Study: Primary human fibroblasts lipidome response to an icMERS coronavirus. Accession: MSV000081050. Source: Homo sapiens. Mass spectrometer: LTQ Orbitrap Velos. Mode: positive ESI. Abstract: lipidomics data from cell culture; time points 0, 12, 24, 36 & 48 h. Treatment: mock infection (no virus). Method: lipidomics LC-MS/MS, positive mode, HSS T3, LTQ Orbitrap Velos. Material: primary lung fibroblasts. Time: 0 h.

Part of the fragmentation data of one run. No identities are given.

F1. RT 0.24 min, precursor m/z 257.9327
[79.896(1661), 117.053(1781), 124.138(2301), 125.017(1988), 127.134(1667), 139.875(3249), 141.913(3008), 153.158(2234), 187.783(3589), 190.104(1838), 201.219(4018), 212.919(3784), 214.243(4531), 216.213(2607), 217.008(2121), 238.785(1897), 241.135(9999), 250.237(1926)]

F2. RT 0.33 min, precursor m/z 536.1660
[147.066(864), 149.045(4992), 163.095(572), 221.082(1045), 223.064(1081), 263.000(638), 281.051(9999), 289.797(483), 299.062(9457), 304.953(549), 304.992(463), 326.965(1407), 344.975(1841), 359.028(1457), 400.944(679), 412.054(543), 415.036(5390)]

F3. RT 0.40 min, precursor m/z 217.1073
[56.047(361), 107.094(660), 111.134(854), 125.147(323), 129.141(725), 130.151(2197), 133.161(975), 154.936(5585), 157.964(3017), 173.036(6464), 176.013(904), 199.119(9999)]

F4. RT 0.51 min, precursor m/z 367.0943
[128.876(542), 197.030(576), 224.919(518), 229.248(675), 254.061(800), 268.814(716), 280.796(1529), 285.079(1118), 304.231(559), 305.296(706), 307.141(2405), 308.195(740), 309.049(9999), 320.346(887), 331.085(806), 339.207(881), 340.128(2656), 349.221(3095)]

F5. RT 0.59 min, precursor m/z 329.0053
[98.914(657), 175.000(1490), 209.168(475), 238.025(349), 244.864(444), 250.894(6489), 251.894(319), 252.980(9999), 255.231(1409), 269.041(410), 270.215(336), 283.249(384), 285.134(1576), 286.151(776), 308.994(358), 311.220(2961), 312.063(376), 312.702(566)]

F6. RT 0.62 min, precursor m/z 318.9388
[97.047(417), 111.027(303), 151.038(523), 191.008(324), 203.070(320), 235.171(416), 258.973(1126), 263.111(549), 270.011(390), 273.341(1291), 275.173(362), 283.117(566), 289.049(597), 300.032(592), 300.960(9999), 302.091(637)]

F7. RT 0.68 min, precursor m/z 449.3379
[114.936(1322), 210.131(1529), 223.123(2206), 273.073(2060), 290.343(2822), 291.304(2756), 361.165(2180), 389.133(8300), 390.148(1516), 391.336(2279), 392.053(3701), 405.070(2966), 407.482(1878), 420.932(1836), 423.316(1771), 431.005(9999), 432.148(5029), 433.108(5956)]

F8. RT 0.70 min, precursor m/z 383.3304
[109.023(1153), 171.154(1706), 223.092(1376), 225.267(3457), 252.888(1115), 277.295(2658), 309.312(2125), 319.939(1922), 321.212(1701), 323.132(7509), 327.307(1468), 339.017(4279), 341.007(1870), 355.375(1108), 356.981(1222), 365.150(9999), 366.337(2201), 370.299(1333)]

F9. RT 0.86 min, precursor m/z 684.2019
[221.066(451), 341.111(1317), 355.149(2007), 371.196(492), 429.159(9999), 445.215(893), 489.375(838), 593.275(654), 622.480(481), 634.796(1487), 640.189(612), 648.236(405), 651.299(472), 653.153(405), 665.592(1142), 666.758(837), 667.463(442), 676.083(1344)]

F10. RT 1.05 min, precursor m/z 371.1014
[129.066(931), 147.074(1188), 241.207(549), 259.268(2190), 268.299(1997), 312.034(393), 353.362(403), 355.066(9999)]

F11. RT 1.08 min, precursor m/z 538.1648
[250.228(502), 281.084(1715), 283.158(2127), 298.032(691), 329.315(746), 343.325(541), 363.049(452), 368.995(381), 383.126(327), 410.315(862), 416.163(1008), 453.196(452), 494.305(770), 502.612(376), 505.203(4821), 520.106(2966), 521.253(9999), 532.191(848)]

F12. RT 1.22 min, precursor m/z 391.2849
[71.074(1346), 112.988(2322), 148.919(9999), 167.004(2001), 261.055(1476), 278.306(453), 279.204(7216), 330.922(454), 373.019(471)]

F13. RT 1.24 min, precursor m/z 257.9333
[116.026(1752), 124.996(1950), 151.068(994), 159.872(2976), 168.044(1576), 195.099(3442), 197.988(4863), 199.174(2346), 213.158(4868), 221.012(3361), 226.110(5327), 241.257(9999)]

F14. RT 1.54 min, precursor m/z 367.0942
[243.299(305), 281.986(314), 303.151(568), 307.312(528), 309.009(9999), 323.229(557), 340.072(2434), 349.170(2837), 349.968(341)]

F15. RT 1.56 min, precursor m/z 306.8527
[71.034(1341), 81.075(618), 123.128(871), 128.880(1300), 151.111(1330), 166.184(721), 170.114(786), 184.847(2326), 202.993(1352), 209.144(1330), 227.162(2408), 233.142(998), 245.132(1172), 249.247(3340), 251.247(997), 262.304(1612), 264.288(1061), 288.923(9999)]

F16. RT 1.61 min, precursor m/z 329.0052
[174.958(831), 177.038(412), 187.200(851), 209.133(887), 220.966(319), 235.969(305), 245.008(362), 247.187(427), 250.965(4631), 252.931(9999), 257.201(671), 269.021(1244), 283.240(349), 284.207(680), 288.196(348), 302.996(322), 311.164(1654)]

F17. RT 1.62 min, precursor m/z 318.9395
[135.131(309), 215.125(394), 235.002(640), 243.174(414), 258.816(1433), 261.317(635), 273.248(797), 275.067(859), 276.196(400), 292.041(323), 296.900(331), 300.167(351), 301.050(9999), 302.181(1572)]

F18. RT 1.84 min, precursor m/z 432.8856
[122.968(1105), 208.958(1542), 225.084(790), 267.200(821), 281.227(710), 318.961(2462), 320.942(7109), 322.942(9999), 323.912(1498), 369.341(906), 370.107(615), 373.142(1920), 385.101(894), 389.043(1277), 401.263(618), 415.099(9848), 416.330(2243), 423.916(628)]

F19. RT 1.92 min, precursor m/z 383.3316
[149.095(1645), 157.163(820), 199.168(1814), 226.951(931), 284.886(1233), 289.287(1131), 292.999(972), 303.371(1183), 320.972(1589), 322.991(4196), 327.147(1911), 339.017(958), 339.940(1576), 340.971(1377), 346.981(1030), 357.987(1555), 363.845(910), 365.162(9999)]

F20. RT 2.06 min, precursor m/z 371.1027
[128.985(784), 146.996(1308), 241.262(746), 259.245(3335), 297.340(324), 312.280(408), 315.977(398), 327.229(394), 353.091(303), 355.120(9999)]

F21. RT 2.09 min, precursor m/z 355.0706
[135.095(1919), 177.095(2408), 190.974(1551), 212.168(3152), 215.153(1189), 235.061(1665), 267.067(4245), 267.962(1079), 269.013(1650), 281.142(2888), 285.256(2015), 295.081(1681), 297.343(1894), 310.171(2300), 311.066(3376), 325.159(1774), 337.083(9999), 337.930(1511)]

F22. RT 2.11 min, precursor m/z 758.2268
[237.178(1822), 281.077(7499), 299.123(6796), 304.252(1055), 341.119(1986), 355.162(2663), 415.118(1842), 429.166(9999), 430.308(1448), 503.268(9232), 601.003(1312), 607.213(1428), 636.010(1341), 658.288(2224), 670.787(2539), 695.266(918), 696.044(1116), 714.222(1791)]

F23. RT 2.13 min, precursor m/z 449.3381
[219.219(3288), 306.276(1246), 315.136(1633), 347.272(1828), 367.094(4294), 368.951(1219), 375.399(3913), 389.170(6127), 390.030(1323), 391.087(1172), 401.125(2202), 422.098(1847), 423.403(1099), 424.123(1121), 431.195(9999), 432.044(2043), 433.215(5151), 436.127(4497)]

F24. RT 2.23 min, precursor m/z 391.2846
[70.977(970), 113.078(2461), 148.961(9999), 166.997(1481), 261.050(1283), 279.109(7909), 373.370(760), 374.224(313)]

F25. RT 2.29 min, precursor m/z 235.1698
[121.110(1802), 123.091(1929), 127.069(461), 135.143(856), 137.066(1218), 151.112(552), 161.968(878), 171.152(605), 175.227(3542), 179.133(7651), 189.244(2666), 199.157(832), 203.159(940), 207.129(1321), 217.230(9999)]

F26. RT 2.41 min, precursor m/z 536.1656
[101.949(540), 147.066(1038), 149.045(4992), 157.919(541), 167.055(597), 221.083(1247), 223.064(1054), 281.051(9999), 299.062(7499), 326.963(1012), 341.017(1236), 344.977(2342), 359.029(1163), 415.036(5361)]

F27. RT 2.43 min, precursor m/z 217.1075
[111.098(1378), 115.103(803), 121.156(633), 128.925(2340), 154.998(3171), 157.050(2571), 157.968(4707), 173.058(8949), 175.866(1857), 189.185(1137), 190.118(4179), 198.990(9999), 199.905(554)]

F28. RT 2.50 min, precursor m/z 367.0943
[180.911(432), 210.227(572), 269.264(711), 271.088(425), 277.331(360), 282.040(438), 307.109(536), 309.067(9999), 310.192(608), 323.155(384), 325.150(691), 335.308(846), 340.182(2822), 348.756(859), 349.414(2066), 350.390(492)]

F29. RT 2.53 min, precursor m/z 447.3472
[85.017(2815), 99.082(3347), 141.140(7616), 148.872(1899), 211.187(887), 289.177(9877), 306.911(4157), 327.014(811), 349.054(1376), 355.217(1194), 360.895(829), 387.194(3147), 407.056(1743), 425.414(820), 429.083(5600), 430.250(3830), 431.175(9999), 438.786(1554)]

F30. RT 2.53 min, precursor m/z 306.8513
[111.071(1950), 120.961(1349), 125.090(1526), 146.994(3132), 148.981(7011), 169.038(1488), 204.864(3855), 211.103(1761), 235.046(3579), 243.009(3069), 247.030(5239), 248.816(2522), 261.166(2971), 264.327(2578), 270.204(2453), 271.168(1857), 289.311(9999), 290.327(2639)]

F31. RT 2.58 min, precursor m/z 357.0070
[181.180(1543), 197.186(981), 208.054(1233), 232.983(961), 237.204(1986), 239.239(2524), 249.245(2262), 253.026(2001), 254.316(1084), 258.921(1039), 268.942(1826), 283.307(2096), 297.106(9999), 311.145(948), 313.086(2754), 314.115(1045), 320.984(1332), 338.897(6074)]

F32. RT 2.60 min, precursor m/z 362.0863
[131.098(519), 136.056(9999), 188.037(616), 195.078(944), 232.135(631), 242.091(1101), 242.965(869), 264.053(1794), 281.249(797), 287.077(706), 288.266(846), 299.276(2175), 301.085(693), 301.973(552), 327.068(2168), 334.266(520), 344.002(2732), 345.217(2341)]

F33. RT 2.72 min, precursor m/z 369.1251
[91.054(431), 116.033(480), 116.071(840), 160.043(2942), 161.047(1750), 162.039(9999), 176.071(804), 202.033(593), 203.082(558), 208.097(673), 217.064(979), 218.068(978), 219.059(4414), 222.038(1528), 234.058(437), 236.054(780), 319.091(531), 337.103(2610)]

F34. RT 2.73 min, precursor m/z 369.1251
[116.043(333), 160.024(4357), 161.033(3005), 162.020(9999), 208.094(1811), 209.090(734), 210.100(475), 234.076(627), 336.194(616), 337.166(2282), 351.223(337)]

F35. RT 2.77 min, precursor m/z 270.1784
[136.091(339), 152.160(340), 180.111(439), 182.179(387), 188.104(311), 190.177(545), 196.106(399), 206.114(1410), 208.097(610), 210.117(1029), 224.231(1383), 234.099(4177), 252.131(9999), 253.102(357)]

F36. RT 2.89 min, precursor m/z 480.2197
[218.001(495), 253.127(318), 263.142(4301), 373.114(409), 399.293(348), 417.320(912), 433.505(413), 435.231(9999), 462.389(1197), 463.327(698), 471.818(365)]

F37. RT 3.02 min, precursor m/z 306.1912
[97.089(1485), 101.097(1052), 115.098(4135), 124.971(4907), 143.062(3586), 169.071(2474), 174.086(965), 193.155(976), 215.060(2624), 225.132(1994), 232.154(9364), 242.305(1608), 243.251(8197), 251.009(4401), 261.247(5776), 271.206(1671), 288.166(9999), 289.181(8871)]

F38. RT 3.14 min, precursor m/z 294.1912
[97.081(397), 99.052(691), 100.987(4362), 113.041(316), 115.044(372), 121.075(1704), 122.988(4008), 131.058(669), 141.069(363), 181.069(4004), 220.164(3347), 231.018(9999), 249.161(460), 276.099(9091), 277.223(1279)]

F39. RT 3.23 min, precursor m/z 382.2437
[97.015(1363), 101.025(768), 111.058(814), 123.023(978), 131.004(725), 157.185(531), 197.144(446), 234.248(870), 269.207(723), 285.212(818), 294.268(758), 303.216(578), 308.219(1926), 319.118(1857), 337.182(2900), 350.295(675), 364.236(9999), 365.242(1631)]

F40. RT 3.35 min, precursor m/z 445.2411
[123.092(500), 137.075(626), 181.125(1213), 183.076(576), 195.089(5878), 197.095(625), 237.219(479), 239.176(1399), 253.210(3513), 255.180(881), 311.232(2013), 313.289(861), 371.289(5751), 385.316(860), 401.332(547), 427.403(611), 428.294(588), 429.174(9999)]

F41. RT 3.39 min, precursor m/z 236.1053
[97.088(678), 138.128(57), 150.031(90), 177.055(71), 178.063(1149), 219.102(1755), 236.105(9999)]

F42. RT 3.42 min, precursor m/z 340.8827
[128.954(9999), 234.918(3425), 340.882(1516)]

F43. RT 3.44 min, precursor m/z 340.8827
[128.925(2830), 137.129(4249), 181.008(3267), 183.150(1621), 209.216(3038), 209.924(1469), 241.114(741), 251.245(2780), 253.135(2272), 267.282(9999), 275.334(2949), 281.234(4654), 282.333(807), 283.275(2099), 313.275(3019), 323.149(2957), 324.187(2161), 332.777(3563)]

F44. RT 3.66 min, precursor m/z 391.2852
[71.055(976), 113.046(2636), 148.982(9999), 166.972(1712), 261.084(1031), 279.142(7485), 311.214(868)]

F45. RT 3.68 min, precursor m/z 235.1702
[118.026(499), 131.090(757), 132.043(688), 135.010(521), 153.124(790), 161.122(1059), 165.035(624), 175.086(1428), 179.099(2125), 180.112(361), 189.198(933), 191.155(460), 203.096(529), 207.227(1343), 207.832(416), 217.191(5717), 218.060(439), 219.000(9999)]

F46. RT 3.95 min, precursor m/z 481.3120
[156.995(4355), 180.940(1548), 213.247(856), 215.083(2114), 216.999(820), 295.116(1024), 353.375(1904), 365.184(736), 369.307(3928), 370.964(817), 387.133(9999), 405.043(5571), 423.280(3464), 451.543(717), 463.256(4365), 464.378(3332), 472.385(1865), 473.008(4704)]

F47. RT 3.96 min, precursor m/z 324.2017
[140.144(9999), 140.832(2217), 221.945(2029)]

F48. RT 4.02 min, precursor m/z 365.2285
[123.103(1521), 124.062(1433), 140.112(1553), 170.168(2140), 221.221(1043), 233.274(1256), 261.328(844), 277.061(762), 284.303(1116), 301.288(1653), 302.307(3974), 305.208(1886), 307.219(3298), 308.330(826), 309.123(859), 330.269(1011), 347.358(9999), 348.241(2058)]

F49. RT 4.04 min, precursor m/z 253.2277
[123.117(82), 140.143(89), 152.144(56), 180.139(83), 195.101(169), 235.167(53), 236.201(65), 253.227(9999)]

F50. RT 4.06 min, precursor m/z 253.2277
[58.057(513), 122.948(501), 140.103(843), 151.995(518), 153.083(661), 175.055(527), 177.059(938), 179.042(501), 180.095(647), 189.110(617), 193.152(712), 195.171(2866), 207.209(901), 211.067(734), 217.137(1637), 221.148(334), 235.125(9999), 236.195(1291)]

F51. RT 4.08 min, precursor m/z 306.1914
[101.052(1219), 115.040(4243), 124.984(1362), 143.031(3235), 169.136(1224), 187.148(5424), 209.132(831), 215.202(5034), 225.097(1677), 232.100(9237), 243.162(5161), 246.192(1117), 247.163(1194), 260.184(1922), 261.198(7734), 274.252(2001), 288.268(9999), 289.200(3408)]

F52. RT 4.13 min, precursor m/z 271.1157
[74.065(1953), 97.068(778), 113.011(3664), 123.007(2101), 136.954(3132), 139.094(2103), 156.105(3291), 169.024(1085), 170.183(726), 171.049(2208), 181.119(815), 197.040(9721), 213.161(871), 225.105(9999), 235.097(887), 239.112(904), 253.245(3608), 254.258(1215)]

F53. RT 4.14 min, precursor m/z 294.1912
[90.860(2625), 91.866(3749), 99.853(3146), 101.059(3177), 108.049(3061), 123.080(9999), 235.212(3017)]

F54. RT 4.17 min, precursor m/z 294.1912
[59.047(408), 97.124(434), 98.975(1191), 101.017(4104), 115.010(753), 120.994(1701), 122.999(3601), 130.907(1324), 181.039(2888), 213.169(563), 220.077(2488), 230.998(9999), 236.062(1099), 237.130(442), 249.110(2292), 259.176(513), 276.138(9564), 277.197(1476)]

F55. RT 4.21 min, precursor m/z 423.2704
[137.052(1150), 139.166(831), 183.194(975), 187.234(1045), 215.125(2186), 240.302(1964), 261.217(788), 305.704(1023), 329.312(3659), 342.274(2149), 347.336(6098), 349.315(1534), 360.311(4292), 363.358(2059), 365.362(7992), 405.341(9999), 406.361(3564), 414.777(890)]

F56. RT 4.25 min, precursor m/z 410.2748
[97.047(3950), 98.935(3037), 101.053(1930), 112.982(1608), 123.042(6166), 124.949(1494), 137.030(1302), 139.068(1897), 141.032(4060), 157.093(1777), 165.053(1335), 171.104(1301), 295.155(4633), 313.170(3137), 329.115(7485), 347.146(9018), 365.051(3393), 392.390(9999)]

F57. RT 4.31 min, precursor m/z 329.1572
[122.973(1350), 137.009(2524), 137.988(381), 139.022(382), 181.071(1848), 183.062(2329), 195.084(2121), 197.089(4182), 237.116(412), 239.195(654), 251.013(357), 253.111(680), 255.141(9999), 269.181(986), 311.228(400)]

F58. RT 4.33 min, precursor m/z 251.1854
[59.045(1062), 117.025(3283), 123.028(358), 134.994(379), 175.117(2898), 193.120(682), 233.119(9999)]

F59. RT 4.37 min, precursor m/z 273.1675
[97.098(374), 113.030(363), 123.054(618), 191.140(405), 200.157(597), 213.202(449), 215.201(374), 216.095(380), 226.255(564), 227.134(749), 237.014(374), 241.246(393), 255.242(6240), 256.138(9999), 258.250(774)]

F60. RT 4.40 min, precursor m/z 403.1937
[123.042(5893), 137.057(5312), 139.073(725), 179.068(796), 179.104(823), 181.084(3779), 183.063(2339), 195.099(4426), 197.078(7519), 197.115(1337), 211.094(3159), 237.110(911), 255.120(8236), 271.114(2768), 271.151(746), 311.184(767), 329.158(5429), 403.198(9999)]

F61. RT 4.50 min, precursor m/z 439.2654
[251.139(2092), 265.112(4111), 307.241(2381), 347.187(2203), 358.283(3127), 361.242(5668), 363.251(6459), 365.233(7880), 379.303(8559), 381.167(6030), 383.176(2873), 394.334(7084), 397.437(3325), 403.210(2048), 408.754(2673), 421.323(9999), 422.255(7123), 430.855(2176)]

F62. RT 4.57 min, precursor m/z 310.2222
[59.083(1742), 101.041(4223), 115.085(2334), 117.073(9311), 118.113(3630), 125.140(1739), 175.078(5512), 176.100(9999), 193.189(2225), 194.223(2822), 213.261(2087), 231.227(1516), 233.270(2092), 234.193(5043), 251.272(2868), 252.276(4157), 292.255(5849), 293.321(3164)]

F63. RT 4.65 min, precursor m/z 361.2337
[123.013(2025), 136.971(2890), 155.064(3403), 181.115(2751), 195.127(4628), 197.068(7123), 211.097(2593), 213.126(7216), 229.098(3774), 245.042(1941), 255.127(2710), 269.189(9999), 287.101(8271), 297.130(2490), 316.270(3708), 327.199(2287), 329.102(4926), 343.257(8393)]

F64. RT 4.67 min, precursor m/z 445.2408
[136.962(1969), 181.062(3420), 195.088(8119), 197.136(680), 237.241(1011), 239.217(1638), 253.166(5561), 255.246(1872), 297.289(751), 311.208(4465), 313.229(4270), 353.302(646), 371.308(9999), 385.390(2905), 387.333(688), 400.357(589), 427.410(726), 429.158(6620)]

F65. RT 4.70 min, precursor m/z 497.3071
[179.101(2895), 271.740(1267), 323.335(1395), 363.329(1975), 365.236(1570), 371.098(1274), 397.244(1789), 401.349(1229), 403.052(3518), 409.266(1510), 415.126(1244), 421.250(9999), 423.325(1782), 437.321(5937), 439.450(7660), 441.346(6323), 479.332(5541), 480.478(4516)]

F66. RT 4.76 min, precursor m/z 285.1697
[121.101(1025), 123.080(1053), 137.060(1924), 151.075(2710), 151.148(1820), 155.070(999), 165.091(2480), 179.070(1094), 183.065(1831), 193.086(985), 197.081(3183), 211.096(1376), 211.169(1617), 221.153(1844), 239.164(9999), 249.148(1329), 267.159(5234), 285.167(8510)]

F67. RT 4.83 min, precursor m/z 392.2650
[97.048(2259), 98.945(4182), 110.995(2030), 112.935(4648), 122.990(2732), 149.006(4272), 149.973(1871), 156.962(1495), 167.106(1463), 280.160(3054), 290.228(1278), 295.130(2937), 311.311(2907), 318.258(2073), 329.171(9999), 347.266(1258), 374.350(5761), 375.195(1462)]

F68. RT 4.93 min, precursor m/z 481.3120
[123.071(1195), 157.077(1972), 181.100(741), 313.178(550), 369.197(3022), 387.193(5209), 389.477(497), 393.299(572), 404.304(987), 405.281(9999), 418.378(1063), 421.262(1736), 423.258(7729), 424.243(619), 436.224(1153), 437.431(841), 463.371(2793), 464.369(1083)]

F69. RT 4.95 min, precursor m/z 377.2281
[155.102(1826), 179.184(1470), 195.244(1538), 211.208(1771), 256.254(4487), 280.247(3474), 287.183(1734), 293.266(1416), 296.259(1553), 298.299(1394), 314.370(2320), 317.256(3022), 320.378(1759), 332.307(4838), 342.396(2171), 359.337(9999), 360.342(2729), 367.780(1343)]

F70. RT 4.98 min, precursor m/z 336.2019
[85.066(1496), 97.132(1783), 125.051(1456), 185.001(643), 220.242(993), 260.313(693), 262.123(3181), 263.208(567), 264.191(708), 273.122(8066), 278.246(726), 290.281(822), 292.291(745), 294.784(745), 300.277(1095), 301.315(1111), 318.271(9999), 319.299(2236)]

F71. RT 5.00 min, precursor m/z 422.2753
[97.074(1400), 99.099(1417), 111.102(1728), 113.057(3098), 123.099(2036), 125.049(1788), 127.048(1537), 153.101(1941), 171.079(1128), 325.313(7948), 341.280(1891), 345.295(1317), 359.229(6435), 364.155(1467), 377.395(1225), 390.354(1344), 404.336(9999), 405.341(2073)]

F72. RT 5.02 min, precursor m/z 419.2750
[127.127(2697), 197.239(3491), 213.114(2519), 255.303(2800), 271.200(7177), 275.172(2661), 293.169(3215), 327.297(2025), 328.330(2427), 345.165(5268), 356.320(3808), 359.198(2724), 363.262(9999), 374.295(6508), 383.426(2673), 384.306(3484), 387.310(3652), 401.367(5786)]

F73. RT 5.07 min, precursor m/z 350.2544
[175.966(1492), 279.816(1589), 292.202(9999), 308.357(1554), 320.699(1727)]

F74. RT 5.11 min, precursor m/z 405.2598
[97.054(599), 98.977(372), 113.080(376), 123.071(1299), 137.113(413), 155.158(429), 167.086(413), 225.162(1073), 304.194(9999), 309.208(828), 322.298(481), 325.226(3308), 329.402(421), 332.346(736), 343.165(6357), 361.308(808), 388.251(2063), 389.184(548)]
